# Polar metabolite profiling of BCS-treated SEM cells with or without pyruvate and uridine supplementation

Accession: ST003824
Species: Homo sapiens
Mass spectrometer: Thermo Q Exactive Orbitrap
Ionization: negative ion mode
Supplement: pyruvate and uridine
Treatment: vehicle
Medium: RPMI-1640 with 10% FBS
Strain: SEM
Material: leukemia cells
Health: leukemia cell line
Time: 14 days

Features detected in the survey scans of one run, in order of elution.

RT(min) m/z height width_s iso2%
7.29 293.051 5.8e4 12 -
7.29 361.039 5.4e4 9 -
7.31 409.043 6.6e5 50 -
7.31 245.039 4.0e5 9 -
7.31 586.992 3.0e5 4 -
7.31 260.992 1.2e5 4 -
7.31 502.980 1.0e5 8 -
7.31 387.821 8.0e4 12 -
7.31 228.012 6.7e4 7 -
7.31 94.980 7.4e5 4 -
7.31 187.098 3.1e5 22 -
7.31 182.995 1.5e5 24 -
7.31 197.995 1.0e5 15 -
7.31 131.071 1.0e5 121 -
7.31 525.045 7.8e4 13 -
7.31 255.062 7.1e4 14 -
7.31 421.002 6.7e4 9 -
7.31 140.035 5.7e4 28 -
7.31 117.056 5.7e4 13 -
7.33 405.028 3.9e5 7 -
7.34 242.028 9.7e5 7 7
7.34 120.070 8.8e5 13 -
7.34 367.006 2.5e5 16 -
7.34 259.985 2.2e5 5 -
7.34 229.986 1.3e5 5 -
7.34 343.029 1.0e5 10 -
7.34 217.016 9.6e4 9 -
7.34 305.052 9.0e4 12 -
7.34 130.087 7.3e4 12 -
7.34 389.819 6.9e4 9 -
7.34 246.042 6.4e4 7 -
7.34 207.023 6.2e4 51 -
7.36 281.028 6.3e4 9 -
7.36 334.975 5.3e4 42 -
7.36 138.002 9.6e5 27 -
7.36 380.986 6.2e5 24 -
7.36 71.014 2.7e5 6 -
7.36 265.056 2.2e5 12 -
7.36 423.039 7.5e4 34 -
7.36 200.174 6.8e4 53 -
7.36 170.028 6.3e4 12 -
7.36 159.030 6.0e4 7 -
7.38 549.025 6.2e4 11 -
7.39 461.074 7.5e5 17 -
7.39 460.078 1.9e5 17 -
7.39 215.020 1.5e5 7 -
7.39 213.186 1.2e5 95 -
7.39 144.030 9.3e4 53 -
7.39 334.996 7.9e4 32 -
7.39 475.070 5.4e4 6 -
7.41 171.030 7.9e5 30 -
7.41 197.977 1.2e5 12 -
7.41 182.999 1.1e5 23 -
7.41 151.061 1.1e5 13 -
7.41 183.987 8.5e4 27 -
7.41 382.982 7.3e4 17 -
7.41 134.025 5.3e4 13 -
7.43 379.978 1.2e5 28 -
7.44 355.052 1.6e5 11 -
7.44 453.088 1.1e5 14 -
7.44 116.080 7.2e4 51 -
7.44 113.061 6.0e4 10 -
7.46 305.032 2.3e5 14 -
7.46 87.009 8.9e5 45 -
7.46 479.084 2.2e5 17 -
7.46 168.008 1.9e5 41 -
7.46 164.989 1.5e5 24 -
7.46 303.035 1.3e5 20 -
7.46 219.032 1.1e5 8 -
7.46 207.034 9.5e4 17 -
7.46 469.084 6.7e4 20 -
7.46 161.046 6.6e4 12 -
7.46 125.024 6.4e4 41 -
7.48 297.047 4.9e5 45 -
7.48 223.028 2.6e5 47 -
7.48 476.085 1.5e5 15 -
7.48 531.116 9.3e4 11 -
7.49 166.054 3.5e5 47 -
7.49 92.022 1.3e5 45 -
7.49 375.074 1.1e5 8 -
7.49 263.066 9.4e4 13 -
7.49 205.160 9.1e4 45 -
7.49 487.094 8.9e4 18 -
7.49 323.043 7.2e4 11 -
7.49 210.034 6.8e4 9 -
7.49 478.088 5.8e4 9 -
7.49 336.327 5.5e4 38 -
7.49 304.036 5.4e4 14 -
7.51 206.031 1.2e6 26 -
7.51 212.075 8.5e4 18 -
7.51 170.997 6.5e4 6 -
7.51 215.067 6.1e4 8 -
7.51 475.089 5.3e4 8 -
7.53 356.998 1.4e5 35 -
7.54 123.015 8.5e5 39 -
7.54 80.965 8.0e5 23 -
7.54 87.045 4.5e5 60 -
7.54 347.026 3.4e5 32 -
7.54 189.091 2.0e5 11 -
7.54 135.945 1.4e5 96 -
